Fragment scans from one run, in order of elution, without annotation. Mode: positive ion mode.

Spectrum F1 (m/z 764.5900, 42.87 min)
[183.9947  100; 184.9943  49; 186.0164  51; 186.9995  14; 188.0354  2; 404.3406  1; 498.3726  1; 499.3948  1; 609.5889  1; 623.5114  5; 705.5145  9; 721.4768  2; 746.6141  1]

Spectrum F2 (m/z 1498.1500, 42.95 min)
[734.5955  24; 735.6477  61; 736.6365  85; 737.6248  67; 738.5998  19; 748.7079  4; 749.6492  8; 750.6573  11; 751.7338  11; 752.6252  4; 760.6471  25; 761.6376  67; 762.6366  100; 763.6370  81; 764.6484  24; 774.7078  5; 775.6628  10; 776.6669  14; 777.6635  11; 778.7420  4; 794.6470  2; 820.8176  2; 847.8621  2; 848.8298  1; 887.6532  2; 918.7146  3; 919.7463  3; 920.7635  5; 921.6711  3; 944.6381  3; 945.7953  5; 946.7178  3; 947.9160  2; 1438.4851  2; 1439.2968  12]

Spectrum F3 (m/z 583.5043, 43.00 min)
[131.0408  2; 135.0834  3; 145.0422  3; 171.0996  4; 175.1560  3; 185.1837  3; 187.2058  4; 189.1120  2; 199.1859  3; 201.1551  5; 203.1515  7; 215.0878  4; 219.2616  3; 243.1823  3; 257.1986  2; 259.2705  3; 261.2396  5; 267.2557  7; 269.1965  22; 271.1935  5; 277.2692  8; 279.2582  100; 281.2156  4; 285.3071  17; 287.2344  7; 297.2665  3; 303.3380  2; 305.3128  3; 351.3558  2; 381.3621  2; 425.4069  5; 491.4796  16; 509.5841  8; 527.4182  31; 547.5453  7; 565.5356  29]

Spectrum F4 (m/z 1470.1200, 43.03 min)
[708.7303  1; 734.6212  58; 735.6324  100; 736.6222  58; 737.5894  1; 748.7250  9; 749.6531  15; 750.6597  9; 859.8210  2; 917.7166  2; 918.8187  7; 919.7974  4; 1411.2231  7]

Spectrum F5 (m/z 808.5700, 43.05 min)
[124.9993  2; 146.9810  13; 184.0725  100; 185.0758  2; 603.5320  5; 625.5135  10; 749.5041  2]

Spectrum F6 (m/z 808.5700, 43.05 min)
[184.0050  28; 603.6514  1; 625.5326  19; 626.5353  1; 749.5390  100; 750.5289  6]

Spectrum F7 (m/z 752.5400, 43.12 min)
[266.2225  2; 267.2410  2; 292.3374  1; 293.2977  2; 361.2774  14; 362.2792  25; 363.2997  16; 364.2639  59; 365.2612  76; 366.2839  40; 387.2968  17; 388.3049  35; 389.3051  28; 390.2884  61; 391.2805  100; 392.2684  57; 392.9481  2; 583.5271  1; 609.6878  1; 610.5922  2; 611.5609  15; 693.5332  2; 732.5602  1; 733.7469  2; 734.5938  55; 735.5972  1]

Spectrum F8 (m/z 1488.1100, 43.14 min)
[308.1703  4; 545.9335  3; 690.5661  7; 702.5607  2; 718.7639  11; 719.5614  13; 720.6934  3; 727.5947  3; 728.6090  5; 733.1075  2; 734.9523  3; 744.6298  100; 745.4604  2; 754.7973  14; 756.6372  4; 757.8370  3; 758.6611  13; 760.7061  16; 768.7104  7; 770.8433  10; 772.7720  11; 774.7798  5; 782.6336  11; 784.5956  3; 795.5696  3; 853.7723  3; 882.1272  3; 884.6454  36; 885.7520  40; 901.8678  3; 910.7627  26; 911.7296  43; 912.4996  11; 927.7714  3; 969.4934  3; 970.8253  3]

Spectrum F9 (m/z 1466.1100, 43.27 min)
[704.6016  11; 705.6223  30; 706.5978  94; 718.8185  2; 719.6573  3; 720.6678  13; 730.5549  2; 731.6461  7; 732.5999  24; 733.6091  1; 734.5825  20; 735.6133  6; 736.7275  1; 746.6541  5; 748.6315  5; 760.6182  100; 761.6191  40; 762.6886  16; 774.6469  14; 775.6305  3; 776.7381  4; 845.8687  2; 884.7004  2; 888.7383  1; 889.6256  4; 915.7994  2; 917.6941  6; 918.7850  7; 943.6722  19; 944.7454  18; 945.7853  3; 946.8542  1; 1407.1238  9]

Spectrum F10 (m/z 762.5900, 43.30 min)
[184.0347  100; 185.0231  31; 186.0590  12; 497.4091  1]

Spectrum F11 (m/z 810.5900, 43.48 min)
[184.0159  93; 184.9044  5; 526.3965  1; 625.5911  6; 626.5585  17; 627.5627  8; 749.5977  9; 750.5774  100; 751.5666  57; 752.3677  2; 793.6213  2]

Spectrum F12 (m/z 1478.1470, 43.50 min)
[692.6594  4; 693.5808  4; 717.7682  2; 718.6187  100; 719.6074  88; 720.7180  1; 732.5654  10; 733.6235  12; 734.6136  6; 735.6883  8; 743.1448  1; 744.7103  15; 745.6974  19; 749.6541  2; 759.7484  4; 760.6293  52; 761.6287  62; 762.7262  4; 774.6492  10; 775.6946  12; 786.5798  6; 787.6855  3; 803.7061  1; 842.8282  1; 843.6943  1; 846.8318  1; 885.7109  1; 900.7782  1; 901.7511  2; 917.7697  2; 926.7838  1; 943.6976  8; 944.6841  10; 969.7058  1; 1296.3118  2; 1420.2341  11]

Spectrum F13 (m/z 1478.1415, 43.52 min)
[692.5773  5; 716.6675  2; 717.6743  5; 718.6144  100; 719.6654  2; 732.7007  11; 734.7004  10; 743.5304  2; 744.6505  19; 748.6132  1; 758.7167  3; 760.6202  69; 761.6618  7; 762.7281  2; 774.6501  15; 775.8764  1; 786.7256  4; 800.7389  1; 845.8589  1; 901.8414  4; 917.7467  1; 943.6578  9; 969.8406  1; 1419.0999  8]

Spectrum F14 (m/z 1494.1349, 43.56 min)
[732.6525  1; 733.7534  2; 734.6163  98; 735.4575  2; 748.6581  14; 760.6383  100; 761.6069  4; 762.6323  1; 774.6280  16; 819.7161  1; 845.7705  2; 917.7587  6; 943.7515  7; 1435.2007  8]

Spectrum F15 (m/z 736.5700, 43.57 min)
[124.9992  2; 184.0724  100; 185.0760  25; 186.0767  11]

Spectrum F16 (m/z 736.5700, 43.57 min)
[184.0287  100; 185.0237  29; 186.0167  13; 497.4097  1]

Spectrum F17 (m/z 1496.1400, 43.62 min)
[734.6239  56; 735.6091  87; 736.6244  50; 737.6652  1; 748.6118  8; 749.6082  13; 750.6796  7; 760.6460  51; 761.6499  100; 762.6385  60; 763.8040  2; 774.7376  8; 775.6752  14; 776.6395  10; 821.7429  1; 846.8300  1; 886.7008  1; 917.6251  2; 918.7916  5; 919.7196  3; 943.6869  2; 944.7850  6; 945.7588  4; 1437.2795  10]

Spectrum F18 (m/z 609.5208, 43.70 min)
[135.0765  3; 161.0824  3; 171.0778  3; 173.1342  3; 189.0735  2; 197.1332  5; 199.1507  3; 201.1366  5; 203.1772  3; 211.1152  2; 213.1974  3; 221.1096  3; 225.2695  2; 261.2444  3; 267.2473  6; 269.2783  4; 271.2412  4; 277.1926  6; 279.2295  100; 281.1549  4; 285.1594  6; 287.2686  5; 305.2191  19; 311.3061  7; 313.3157  4; 331.3834  4; 355.0620  31; 371.2222  4; 395.3687  2; 517.6133  5; 535.6098  4; 553.3748  16; 573.5903  5; 577.2494  2; 591.5368  33; 592.4916  4]

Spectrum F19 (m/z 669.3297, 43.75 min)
[277.2831  10; 295.2777  91; 312.3475  1; 340.0138  30; 545.5999  1; 613.4861  2; 650.8305  3; 652.2737  100]

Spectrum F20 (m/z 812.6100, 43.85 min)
[184.0405  100; 184.9998  16; 186.0297  3; 605.6199  1; 627.5666  21; 628.6127  1; 752.6005  4; 753.6459  2]

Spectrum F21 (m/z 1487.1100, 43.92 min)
[308.0522  21; 628.6322  5; 646.4411  5; 701.5305  4; 703.7213  3; 717.5881  4; 719.0857  16; 719.8030  13; 721.5881  15; 724.6238  5; 727.6752  7; 731.7798  9; 736.8458  4; 742.7842  4; 743.8164  4; 745.8089  17; 757.5201  4; 760.4777  6; 761.5461  4; 768.7184  17; 769.6677  22; 770.8291  8; 771.7129  4; 782.6985  15; 783.6782  10; 784.7065  16; 790.6417  3; 836.8883  5; 884.6139  72; 901.5358  5; 910.7816  100; 952.8370  13; 967.7406  3; 969.6705  5; 1304.4459  3; 1428.1871  14]

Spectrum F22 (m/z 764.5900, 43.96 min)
[124.9995  2; 184.0724  100; 185.0761  38; 186.0767  42; 187.0801  9; 188.0812  2]

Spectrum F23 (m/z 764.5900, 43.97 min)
[184.0163  100; 184.9939  44; 186.0122  47; 186.9816  14; 188.0701  2; 378.2519  3; 379.3517  2; 380.3217  1; 386.3342  1; 404.3113  2; 499.3969  2; 507.4611  1; 524.4173  2; 609.5422  6; 623.5203  33; 705.5035  5; 721.4891  2; 746.5207  3]

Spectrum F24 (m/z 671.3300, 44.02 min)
[277.2172  6; 279.2861  1; 295.2636  52; 296.3113  19; 297.3126  26; 340.1084  9; 341.1101  5; 342.0069  14; 653.0173  3; 654.2986  100; 655.2162  2]

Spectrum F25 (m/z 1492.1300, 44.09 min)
[705.7427  2; 706.5777  17; 720.6129  3; 730.6526  1; 731.6421  4; 732.5837  100; 733.5485  3; 734.6047  6; 746.6375  13; 748.7068  1; 758.5903  7; 760.5953  90; 761.7075  6; 762.5713  2; 772.7433  1; 774.6292  15; 775.7258  1; 786.6857  19; 787.6758  2; 800.7395  4; 845.7638  1; 915.7390  4; 943.7432  8; 944.6790  3; 969.7802  3; 970.7079  2; 1433.1544  9]

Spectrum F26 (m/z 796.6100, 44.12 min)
[183.9992  100; 184.9658  12; 186.0520  2; 508.3938  1; 653.5563  1; 654.5944  3; 655.5677  19; 737.5513  3; 753.4905  1]

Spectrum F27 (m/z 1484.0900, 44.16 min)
[690.7097  22; 692.5897  27; 709.9521  10; 716.7493  25; 718.6194  14; 723.2615  6; 734.7415  25; 735.6310  60; 736.6422  27; 742.6641  4; 748.7634  47; 749.7354  47; 750.7346  100; 763.0876  24; 763.7273  20; 766.7374  35; 768.8071  24; 780.5854  7; 793.6289  8; 794.8723  4; 872.5139  15; 885.9351  5; 887.9353  18; 910.5823  18; 1424.9559  17]

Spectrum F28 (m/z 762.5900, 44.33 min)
[184.0432  100; 185.0179  31; 186.0247  12; 378.2847  8; 385.2925  3]

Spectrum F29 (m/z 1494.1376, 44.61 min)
[707.7234  1; 732.6355  7; 733.6632  12; 734.6012  92; 735.5988  2; 747.7264  1; 748.6831  14; 760.6249  100; 761.6464  11; 762.6249  5; 774.6325  16; 775.7563  2; 776.5903  1; 787.6212  2; 819.7798  1; 845.8101  1; 884.7123  1; 917.8030  5; 943.6909  6; 945.6785  1; 1435.2096  7]

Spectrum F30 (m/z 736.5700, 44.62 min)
[184.0060  100; 184.9926  31; 186.0145  13; 378.2987  1; 497.3292  1; 498.3749  1]

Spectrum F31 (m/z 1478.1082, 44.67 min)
[690.6716  1; 692.6321  7; 706.6005  2; 716.6801  2; 717.5923  5; 718.6025  100; 730.6624  1; 732.6754  15; 734.6434  6; 744.6224  10; 745.5833  2; 746.6245  3; 748.6773  1; 758.6947  2; 760.6239  75; 761.6816  7; 762.7117  5; 771.7612  2; 772.7302  1; 774.6371  15; 775.7638  1; 786.6003  5; 787.6833  2; 800.7021  2; 901.7164  4; 943.6714  9; 944.5419  1; 1419.1516  6]

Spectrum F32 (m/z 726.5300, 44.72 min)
[292.2589  1; 337.2598  24; 339.2638  4; 361.2662  7; 362.2783  14; 363.2739  17; 364.2616  50; 365.2515  44; 366.2335  24; 366.8738  1; 388.2662  19; 390.2614  100; 390.9521  4; 585.5472  87; 586.4345  2; 667.5020  3; 708.5728  33; 709.8018  1]

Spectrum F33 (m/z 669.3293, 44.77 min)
[181.2330  2; 277.2714  9; 295.2839  98; 340.0333  27; 651.3131  8; 652.2981  100; 653.0587  2]

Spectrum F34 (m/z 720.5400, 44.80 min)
[184.0195  18; 184.9831  2; 577.5828  10; 578.6234  14; 579.5638  100; 580.5504  2]

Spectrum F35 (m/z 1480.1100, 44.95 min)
[692.6083  5; 693.6467  7; 694.5922  3; 706.5244  19; 707.5038  2; 718.6166  41; 719.6080  75; 720.6411  100; 732.6728  40; 733.7291  12; 734.6525  37; 735.6805  5; 744.5273  3; 745.6705  5; 746.6699  24; 748.1151  4; 748.7264  32; 750.0316  3; 760.6285  90; 761.6611  52; 762.6815  34; 763.5939  2; 774.7094  26; 775.6296  16; 776.7573  7; 786.7030  4; 787.7406  5; 788.7238  7; 903.6254  5; 915.7058  2; 917.8517  2; 931.7675  5; 943.6438  4; 944.8315  4; 945.8871  2; 1421.2521  15]

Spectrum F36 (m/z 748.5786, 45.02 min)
[184.0408  100; 185.0889  2; 266.2496  1; 364.2480  58; 385.2646  21; 390.2734  3; 496.3327  1; 605.5805  2; 606.5802  1; 607.6100  7; 705.5142  3; 730.5590  10]

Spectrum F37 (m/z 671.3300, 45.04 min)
[153.1723  1; 165.0815  1; 252.0322  1; 253.3187  1; 257.1794  1; 266.3188  1; 277.2965  11; 278.2983  3; 279.1867  2; 295.3558  55; 296.2453  22; 297.3596  26; 321.0676  1; 340.0454  8; 341.1106  8; 342.0602  19; 381.3388  2; 535.1191  2; 540.4118  2; 541.5370  1; 571.7098  1; 573.5213  2; 597.2462  2; 615.5372  2; 652.4667  1; 653.3411  9; 654.2806  100; 655.0062  4]

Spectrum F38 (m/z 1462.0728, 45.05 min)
[308.1433  23; 577.5938  68; 603.5823  88; 692.6515  28; 694.5798  13; 701.5519  13; 702.6805  36; 704.5745  10; 706.7168  6; 717.7664  7; 718.6143  33; 720.5911  22; 730.6860  34; 732.6862  24; 743.7324  5; 744.6945  100; 746.7885  9; 756.7594  44; 758.8080  19; 759.6129  5; 760.6520  5; 770.8113  34; 784.7117  6; 786.6157  7; 813.5614  4; 829.9498  4; 862.0591  4; 875.6476  5; 884.6489  47; 885.6929  32; 910.6550  6; 942.8251  7; 943.6191  9; 969.5956  7; 970.6492  6; 1181.6918  5]

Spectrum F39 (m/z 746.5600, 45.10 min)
[184.0431  16; 603.6113  9; 604.6368  14; 605.5784  100; 606.3077  4; 703.5219  2]

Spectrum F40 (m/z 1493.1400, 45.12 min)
[504.2749  2; 706.6528  15; 707.7158  16; 719.7177  3; 720.6500  3; 721.6776  3; 732.5833  100; 733.5774  100; 734.6324  7; 735.6034  7; 745.6019  4; 746.6894  11; 747.7704  13; 758.7567  6; 759.7395  14; 760.6747  96; 761.6089  90; 762.5264  3; 772.5833  2; 774.6276  16; 775.6757  14; 786.7141  21; 787.6247  20; 788.5598  2; 800.7499  3; 801.6702  5; 818.7742  2; 885.5793  2; 889.7787  2; 915.6404  4; 916.7334  6; 942.7930  2; 943.6780  8; 944.7684  10; 970.7704  5; 1434.1532  16]

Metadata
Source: Homo sapiens
Mass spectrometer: LTQ Orbitrap Velos
Preparation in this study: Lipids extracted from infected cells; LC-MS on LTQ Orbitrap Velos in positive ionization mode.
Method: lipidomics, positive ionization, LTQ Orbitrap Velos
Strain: 2B4
Dose: MOI 5
Treatment: icSARS-CoV infection
Material: cells
Time: 48 h post-infection
Title: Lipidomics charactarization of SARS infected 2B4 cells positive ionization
